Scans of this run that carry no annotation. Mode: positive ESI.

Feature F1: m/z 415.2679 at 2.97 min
strong (>30%): 89.0636 202.1134 133.0904 216.1287
medium (5-30%): 123.1198 177.1192 159.0717 145.0539 203.1175 87.0475 102.0958 115.0433 242.1466 149.0630 231.0615 249.0729 81.0740 134.0898
weak (<5%): 99.0501 90.0686 228.1285 217.1295

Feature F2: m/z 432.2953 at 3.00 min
strong (>30%): 89.0631 133.0905
medium (5-30%): 177.1187 415.2693 134.0930 249.0703 231.0611 86.1012
weak (<5%): 201.1301 221.1464 87.0486 178.1256 239.1564 90.0672 121.1063 188.0789 174.0834 195.1269 128.1109 130.0872 107.0735 131.0742

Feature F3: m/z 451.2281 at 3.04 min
strong (>30%): 451.2310
medium (5-30%): 393.2233 175.0929 130.0692 297.1057 286.1244 214.0928 158.0620 302.1625 356.1813 183.0813 291.1106 157.0829 149.0658 227.1073 249.0778
weak (<5%): 449.2462 233.0830 225.1203 243.0672 449.2138 132.0540

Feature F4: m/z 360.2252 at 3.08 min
strong (>30%): 201.1306 86.0996 163.0804 235.0943 217.0842 105.0362
medium (5-30%): 155.1248 181.0548 230.0650 199.0687 249.0776 164.0848 202.1350 128.1113 218.0857 123.0611 183.1225 247.1391 298.2095 137.0653 161.0619 214.1220

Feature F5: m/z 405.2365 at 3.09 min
strong (>30%): 144.1073 246.1425
medium (5-30%): 98.0994 198.0998 247.1474 145.1084 163.0814 228.1332 103.0416
weak (<5%): 105.0380 181.0588 357.1983 171.0849 85.0323 215.0372 257.1935 249.1243 167.0793 233.0500 258.1452 149.0656 235.0922

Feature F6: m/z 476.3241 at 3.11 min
strong (>30%): 133.0908 89.0633 177.1183
medium (5-30%): 459.2966 391.1786 264.1311 134.0934 120.0845 230.1467
weak (<5%): 221.1459 87.0479 198.0992 439.2025 415.2645 460.2932 244.1056 246.1198 181.0550 212.1338 166.0930 392.1790 90.0669

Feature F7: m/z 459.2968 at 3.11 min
strong (>30%): 133.0910 89.0636
medium (5-30%): 177.1191 134.0933
weak (<5%): 249.1221 175.1023 178.1201 107.0761 90.0649 87.0486 158.0917 439.2339 221.1497 131.0765 167.0724 228.1061 229.1292 105.0357 246.1233 181.0549 117.0927

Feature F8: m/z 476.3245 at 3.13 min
strong (>30%): 133.0906 89.0630 177.1191
medium (5-30%): 459.2943 391.1786 198.0974 120.0885 212.1342 103.0444 325.2231 87.0489 264.1305 265.1350 181.0566 221.1494 230.1433 244.1057 86.1005 233.0880
weak (<5%): 116.0690 246.1201 134.0945

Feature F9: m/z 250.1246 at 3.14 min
strong (>30%): 159.0863 129.0742 157.0709 141.0742 204.0844 170.0786 131.0901 203.0775 144.0627 187.0822 128.0661 142.0821 189.0614
medium (5-30%): 161.0658 145.0692 171.0848 115.0584 158.0782 175.0824 169.0752 160.0907 161.1021

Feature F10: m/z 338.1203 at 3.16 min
strong (>30%): 338.1230 181.0580 110.0738 144.1060 170.0646 183.0986
medium (5-30%): 156.0847 232.0824 134.0995 130.0702 167.0258 116.0759 98.9795 157.0824 149.0648 197.1365 136.0820 144.0838 130.0932 234.0922

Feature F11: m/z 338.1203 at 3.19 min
strong (>30%): 110.0759 338.1196 156.0852 183.1001 144.0857 160.0860
medium (5-30%): 130.0697 181.0541 105.0384 296.1881 170.0664 209.1110 149.0650 120.0838 171.0952 191.0936 185.0984 167.0751 320.2042 221.0777

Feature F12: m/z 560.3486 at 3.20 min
strong (>30%): 337.1165 247.1022 133.0900 543.3187 181.0563 87.0481 155.0757 291.1323 227.0732 89.0632
medium (5-30%): 99.0491 175.1060 338.1205 111.0488 261.1106 557.3109 177.1169 279.1259 86.1014 151.1013 163.0796 249.1340

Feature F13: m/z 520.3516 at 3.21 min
strong (>30%): 133.0907 89.0633 177.1182
medium (5-30%): 503.3248 517.2459 221.1467 134.0942 504.3286
weak (<5%): 518.2498 87.0472 178.1209 124.0427 265.1747 90.0665 268.0928 459.2990 265.1167 219.1083 415.2663 107.0749 267.1657 520.3575

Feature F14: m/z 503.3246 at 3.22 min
strong (>30%): 133.0909 89.0632 177.1193
medium (5-30%): 134.0930 87.0465 107.0742 131.0742
weak (<5%): 175.1047 90.0682 181.0566 178.1196 503.3212 117.0939 247.1342 220.1071 295.1613 116.0746 130.0521 267.1712 247.1035 203.0777 149.0676

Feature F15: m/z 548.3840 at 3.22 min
strong (>30%): 337.1167 133.0905
medium (5-30%): 548.3822 177.1187 89.0643 338.1194 268.0914 476.2644 124.0435 503.3260 233.0888 286.1032 181.0549 458.2550 251.1888 126.0254 333.2316 196.0363 250.0766 307.1589
weak (<5%): 323.1335 269.1978

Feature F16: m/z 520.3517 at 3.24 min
strong (>30%): 156.0862 133.0905 89.0631 174.0974 360.2058
medium (5-30%): 342.1914 177.1194 183.0976 201.1099 275.0809 503.3239 157.0886 168.0864 141.1074 100.0251 184.0826 185.1120 336.1543 337.1194 175.1012 148.0678
weak (<5%): 221.1456

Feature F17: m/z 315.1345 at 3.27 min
strong (>30%): 149.0652 105.0376
medium (5-30%): 150.0683 181.0563
weak (<5%): 249.1205 167.0759 151.0439 106.0414 128.9919 98.9794 187.0822 110.9801 116.9908 313.1533 270.2168 219.1108 159.0863 291.1402 189.0132 157.0680 189.0971 252.2043

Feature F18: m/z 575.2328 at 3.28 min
strong (>30%): 575.2324
medium (5-30%): 249.1220 495.1731 337.1168 167.0768
weak (<5%): 250.1252 181.0553 261.1199 365.1500 417.1691 496.1765 366.1499 289.1544 251.1282 560.2142 443.1809 233.0893 440.6788 440.1786 363.1431 307.1621 265.1533

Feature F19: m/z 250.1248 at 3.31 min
strong (>30%): 159.0862 129.0741 204.0854 141.0748 144.0626 203.0773 170.0793 157.0705 128.0667 187.0819 131.0905 145.0694 171.0854 189.0617
medium (5-30%): 142.0812 161.0661 173.0664 115.0581 158.0776 116.0666 161.1027 169.0777

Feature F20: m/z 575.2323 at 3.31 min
strong (>30%): 575.2327
medium (5-30%): 572.3458 167.0766 249.1212 337.1165 181.0562 365.1509
weak (<5%): 233.0881 573.3458 387.1596 250.1236 495.1716 417.1680 261.1190 571.3445 173.0683 182.0599 235.1063 338.1208 205.0915 477.1583 149.0671

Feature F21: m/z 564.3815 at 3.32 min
strong (>30%): 133.0909 89.0639 177.1189
medium (5-30%): 547.3536 221.1468 319.1191 87.0492 134.0939 337.1169 323.2116 249.1227 548.3619 131.0742
weak (<5%): 181.0549 365.1484 338.1839 307.1628 263.0950 564.3790 175.1019 90.0658 293.1680

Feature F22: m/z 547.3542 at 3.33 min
strong (>30%): 133.0912 89.0640 337.1176 285.1411 177.1200
medium (5-30%): 338.1225 233.0872 134.0940 87.0492 181.0554 249.1215 545.2169 151.0455 319.1187 178.1226
weak (<5%): 90.0675 286.1393 307.1622 301.1071 458.2484 167.0769 175.1079

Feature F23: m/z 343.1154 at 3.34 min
strong (>30%): 181.0567 105.0377 163.0820
medium (5-30%): 130.1284 140.0527 153.0614 182.0573 164.0868 171.0715 155.0766 106.0413
weak (<5%): 137.0646 97.0334 225.1175 166.0364 341.1771 174.0610 245.0768 95.0536 86.1011 283.1630 123.1201

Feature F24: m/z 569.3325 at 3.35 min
strong (>30%): 569.3364 323.2086
medium (5-30%): 196.1407 371.2318 324.2133
weak (<5%): 164.1124 353.2239 249.1203 533.2898 245.1952 389.2459 210.1214 230.1469 277.2006 267.1683 213.1350 212.1363 186.1196 354.2211 372.2363 325.2143 335.2126

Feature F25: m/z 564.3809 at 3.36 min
strong (>30%): 323.2090 337.1166 198.0984 133.0922 89.0632
medium (5-30%): 267.1676 321.1437 196.1399 561.1821 365.1482 103.0440 371.2337 251.1324 177.1182 245.1981 216.1111 301.1584 249.0817 181.0555 323.1689 562.2107 533.2891

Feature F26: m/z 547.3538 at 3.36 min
strong (>30%): 337.1181
medium (5-30%): 338.1197 233.0880 99.0488 307.1688 267.1653 181.0554 305.1513 133.0910 308.1747 335.1660 151.0446 545.2411 319.1205 167.0751 183.0982 137.0650 273.1222 177.0611 89.0606
weak (<5%): 187.1143 358.1501

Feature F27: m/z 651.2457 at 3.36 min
strong (>30%): 337.1181
medium (5-30%): 338.1213 133.0914 631.3795 89.0630 155.0768 177.1178
weak (<5%): 632.3802 99.0480 339.1231 305.1704 287.1600 648.4029 111.0475 87.0469 199.1051 131.0757 125.0644 134.0946 261.1436 349.1961 307.1627

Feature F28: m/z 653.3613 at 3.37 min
strong (>30%): 653.3615 337.1180
medium (5-30%): 338.1215
weak (<5%): 339.1241

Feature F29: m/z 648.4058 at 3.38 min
strong (>30%): 337.1177
medium (5-30%): 133.0915 338.1216 631.3774 89.0639 181.0569 177.1199 155.0766
weak (<5%): 149.0656 87.0482 111.0478 173.0860 632.3820 99.0483 195.1310 335.1593 305.1718 131.0770 221.1466 125.0653 199.1023 349.1995

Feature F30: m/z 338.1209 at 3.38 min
strong (>30%): 338.1211 120.0857 86.1012 223.1150 181.0533 335.6723
medium (5-30%): 153.0965 211.0354 290.1895 139.0597 126.0608 178.0954 137.0617 179.1362

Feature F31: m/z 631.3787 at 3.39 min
strong (>30%): 629.3414 133.0916
medium (5-30%): 89.0635 177.1193 181.0570 337.1181 628.3539 111.0485 321.1413 138.0602 155.0751
weak (<5%): 87.0478 199.1004 365.1553 186.0848 321.1775 591.3771 320.1381 175.1005 319.1303 173.0845 267.1685

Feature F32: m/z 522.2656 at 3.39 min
strong (>30%): 156.0865
medium (5-30%): 174.0989 342.1930 360.2071 181.0555 157.0910 267.1662 241.1997 201.1102 141.1077 128.1119 183.0982 275.0992 168.0877 269.1972 185.1157 363.1777 293.1678 358.2466 508.2603 211.1130 175.1007

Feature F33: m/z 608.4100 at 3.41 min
strong (>30%): 133.0913 89.0640 177.1189
medium (5-30%): 267.1666 591.3834 134.0943 608.4094 293.1724 221.1473 175.1032 592.3849 131.0744
weak (<5%): 337.1192 90.0666 293.1453 178.1229 365.1497 87.0479 265.1745 291.1313 268.1694 547.3521

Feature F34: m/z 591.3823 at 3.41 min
strong (>30%): 133.0912 89.0633 177.1183
medium (5-30%): 275.1004 87.0486 181.1034 337.1163 267.1683 134.0942 90.0661
weak (<5%): 175.1030 221.1435 153.1055 277.1138 125.1118 107.0742 131.0742 157.0921 321.1750 301.1181 276.1002 181.0585

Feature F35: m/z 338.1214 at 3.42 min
strong (>30%): 338.1219 263.0887 181.0573
medium (5-30%): 166.1295 210.0578 120.0876 105.0711 105.0376 336.1707 137.0613

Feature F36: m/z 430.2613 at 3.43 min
strong (>30%): 216.1315 159.0717
medium (5-30%): 123.1216 115.0435 217.1353 430.2598 102.0954 242.1480
weak (<5%): 99.0478 176.0989 81.0740 84.0842 298.2151 160.0752 124.1253 319.1173 181.0554 218.1352 95.0902 144.0722

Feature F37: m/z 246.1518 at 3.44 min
strong (>30%): 97.1054 125.1009 83.0902 107.0899 189.1199
medium (5-30%): 81.0747 79.0575 227.1381 135.0871 171.1086 153.0982 83.0533 91.0585 126.1060 101.0995 143.1099 80.0626 117.0742 93.0732 98.1078 95.0898 105.0486

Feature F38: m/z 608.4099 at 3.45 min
strong (>30%): 291.1322 267.1668 337.1177 293.1472
medium (5-30%): 133.0912 349.1763 181.0569 89.0633 295.1635 285.1406 292.1368 365.1548 347.1538 319.1212 177.1193 351.1898 297.1470 347.1247 103.0414 307.1262 367.1810 325.2109

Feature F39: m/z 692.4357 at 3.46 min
strong (>30%): 133.0914 89.0633 675.4068 177.1202 155.0767
medium (5-30%): 131.0757 692.4406 111.0491 173.0890 676.4145 87.0478 99.0483 305.1720 261.1430 331.1910 195.1326 129.0593 243.1314 167.0764 239.1606 175.1036 287.1615

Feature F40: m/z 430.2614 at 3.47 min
strong (>30%): 216.1320 159.0733
medium (5-30%): 123.1221 319.1213 263.0904 430.2592 99.0474 217.1355 167.0760 115.0439 245.0836 301.1116 227.0723 176.0963 86.0961 123.0858 231.0851 168.0833 320.1243 149.0655 181.0912 124.1254

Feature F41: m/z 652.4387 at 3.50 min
strong (>30%): 337.1183
medium (5-30%): 338.1210 133.0909 89.0640 177.1198
weak (<5%): 635.4122 339.1253 307.1637 652.4362 636.4113 519.2422 221.1476 134.0947 131.0758 335.1625 103.0446 87.0480 178.1225

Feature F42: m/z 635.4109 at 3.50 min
strong (>30%): 133.0910 89.0638 321.1429 337.1180 323.1628
medium (5-30%): 291.1325 177.1190 351.1915 338.1225 319.1620 307.1627 365.1474 322.1537 323.1234 223.1064 167.0775 175.1036 325.1723 325.2146 221.1487 337.1829 293.1622

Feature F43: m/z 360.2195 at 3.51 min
strong (>30%): 156.0869 163.0824
medium (5-30%): 105.0378 89.0640 174.0974 141.1076 129.0738 111.0494 168.0889 144.0857 216.1321 99.0483 87.0485 183.0991 133.0912 159.0718 157.0913 83.0538 202.1173 175.0927 155.0761 201.1108

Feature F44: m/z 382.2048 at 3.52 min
strong (>30%): 382.2040 379.7000 149.0650
medium (5-30%): 379.1930 263.0899 99.0477 347.1807 231.1590 89.0657 365.2077 86.0999 105.0750 365.1660 380.1882 267.1292 105.0392 251.0892 189.1222 233.0780 135.0855 137.0304 190.1196

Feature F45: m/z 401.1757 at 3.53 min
strong (>30%): 211.1024
medium (5-30%): 167.0769 217.0954 315.0990 383.1756 212.1052 330.1209 247.1071 229.0992 263.0886
weak (<5%): 107.0541 271.1057 159.0854 249.1022 205.0929 331.1287 343.1312 351.1349 207.0719 245.0798 264.0909 202.0696

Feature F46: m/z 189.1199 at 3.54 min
strong (>30%): 147.0500 83.0904 175.0464
medium (5-30%): 97.1049 129.0482 81.0729 107.0902 79.0596 157.0346 102.0495 105.0742 91.0586 130.0462 119.0532 125.1031 69.0775 131.0538 93.0716 95.0901 83.0521 148.0538 160.0578

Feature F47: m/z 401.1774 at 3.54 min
strong (>30%): 211.1026
medium (5-30%): 167.0772 217.0944 212.1066 383.1773 315.0986 247.1095 249.1030 229.1011 330.1233
weak (<5%): 337.1743 355.1866 187.0833 399.2083 271.1047 245.0781 159.0866 263.0915 272.1617 343.1343 202.0706 231.0944

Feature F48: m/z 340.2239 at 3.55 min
strong (>30%): 163.0828 105.0377 144.0860 110.0757 89.0643 183.0992
medium (5-30%): 156.0849 181.0581 133.0920 267.1663 229.1640 73.0330 157.0825 338.1231 162.0753 192.0856 296.1851 130.0695 171.0964 177.1180 182.0679 145.0843

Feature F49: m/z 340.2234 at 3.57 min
strong (>30%): 105.0385 163.0820 110.0756 144.0866 183.0988
medium (5-30%): 181.0563 338.1224 156.0853 89.0654 130.0708 86.0993 157.0845 229.1637 296.1872 170.0666 145.0858 111.0823 263.0916 209.1116 164.0862 171.1000 87.0495

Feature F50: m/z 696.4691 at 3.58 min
strong (>30%): 133.0913 395.2231 89.0634 177.1201
medium (5-30%): 323.1586 396.2251 696.4764 379.1880 511.2464 103.0439 679.4383 381.2061 337.1206 321.1451 381.1667 383.2229 411.1881 211.1787 351.2006 380.1897 209.0915 325.1704

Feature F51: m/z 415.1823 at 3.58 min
strong (>30%): 263.0921 245.0798 217.0944 205.0935 227.0683
medium (5-30%): 173.0667 167.0778 190.0702 264.0944 281.1010 229.1077 415.1831 145.0747 413.2289 193.1657 330.1214 211.1154 211.1764 133.1034 159.0859 203.0803 247.1033

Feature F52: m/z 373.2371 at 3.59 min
strong (>30%): 135.1226 193.1668 109.1060 211.1783 175.1555 151.1543 137.1018
medium (5-30%): 133.1066 119.0903 151.1184 153.1348 149.1386 95.0901 107.0906 123.0860 136.1254 89.0636 194.1693 121.1070 165.1708 123.1223 212.1815

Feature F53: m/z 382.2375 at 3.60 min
strong (>30%): 89.0642 251.0927 359.1978 133.0916 277.1074 207.0623 99.0484 196.0932 321.1391 240.1238 144.0861 177.1212 218.1074
medium (5-30%): 233.0778 337.1863 87.0482 359.6978 161.0713 163.0365 174.0793 125.0627 149.0658

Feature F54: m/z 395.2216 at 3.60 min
strong (>30%): 395.2216
medium (5-30%): 393.2067 151.0450 329.1764 375.1806 347.1787
weak (<5%): 181.0598 234.0987 99.0483 375.2128 89.0633 255.1259 349.1982 305.1746 262.0968 152.0508 178.0676 153.0658 285.1080 133.1034 391.2076 244.0826

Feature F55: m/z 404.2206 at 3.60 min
strong (>30%): 404.2227
medium (5-30%): 128.1114 107.0550 401.7149 181.0591 163.0827 245.0739 153.0616 401.2125 161.0686 99.0499 89.0641 167.0779 402.2175 86.1001 305.1652 145.0590 159.1218 277.1093 379.2003 331.1844 105.0363

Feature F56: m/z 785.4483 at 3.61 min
strong (>30%): 785.4493
weak (<5%): 501.2310 281.1693 107.0546 381.2066 307.1652 517.1943 133.0913 89.0627 308.1639 468.1989 249.1239 598.2257 409.2400 445.1247 473.1681 413.2249 575.2466 498.2307

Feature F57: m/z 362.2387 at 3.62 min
strong (>30%): 89.0641 163.0816 105.0384 133.0920 73.0325
medium (5-30%): 184.0500 102.0728 273.1306 80.0590 177.1187 124.0853 87.0476 201.1324 138.0441 149.0643 301.1268 107.0508 255.1227 174.1076 283.1245 106.0433 156.0858

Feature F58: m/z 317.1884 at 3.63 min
strong (>30%): 149.0662 107.0539 105.0381
medium (5-30%): 133.0708 150.0686 147.0861 187.1200
weak (<5%): 108.0571 161.1044 145.0701 106.0407 134.0738 151.0731 167.0772 105.0741 159.0881 121.0692 95.0542 131.0535 211.0847

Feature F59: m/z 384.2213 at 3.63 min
strong (>30%): 384.2228 382.2183 107.0540 133.0881 149.0658 251.0917 381.7166
medium (5-30%): 99.0491 381.2053 297.1111 257.1159 105.0757 159.0914 157.1051 149.1010 129.0568 105.0387 125.1036 240.1133

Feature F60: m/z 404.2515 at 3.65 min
strong (>30%): 89.0637 133.0908 99.0485 87.0493 111.0498
medium (5-30%): 152.0757 155.0779 177.1181 122.0704 144.0835 181.0569 83.0547 128.1126 149.0681 163.0818 102.0712 251.0929 175.1040 86.1017 129.0574 166.0992 277.1098

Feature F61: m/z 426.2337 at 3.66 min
strong (>30%): 426.2339
medium (5-30%): 423.2207 133.0921 423.2568 423.7274 180.9972 149.0662 89.0637 424.2302 181.0571 305.1698 331.1894 251.0929 401.2105 393.2235 194.1355 207.0664 87.0467 145.1086 153.0002 347.1798 261.1444

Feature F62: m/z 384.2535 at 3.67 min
strong (>30%): 89.0640 133.0919 73.0327 102.0730
medium (5-30%): 177.1207 124.0855 80.0592 87.0486 382.2429 90.0692 270.1902 58.0471 125.0654 177.0954 107.0709 149.0661 143.0931 181.0555 127.0849 137.0667 131.0781 381.2548

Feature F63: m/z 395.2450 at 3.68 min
strong (>30%): 89.0641 133.0919 177.1206
medium (5-30%): 73.0341 393.2093 236.1011 249.0998 111.0796 87.0481 107.0561 102.0710 375.1965 80.0595 144.0841 120.0848 107.0751 124.0869 331.1881 204.1119 303.1474 131.0865 149.0654

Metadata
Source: Homo sapiens
Mass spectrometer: maXis
Preparation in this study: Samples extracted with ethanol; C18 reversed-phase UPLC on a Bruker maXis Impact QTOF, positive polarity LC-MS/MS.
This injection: method: C18 RP-UPLC maXis Impact positive mode; clinical group: healthy late preterm infant; material: feces
Tags: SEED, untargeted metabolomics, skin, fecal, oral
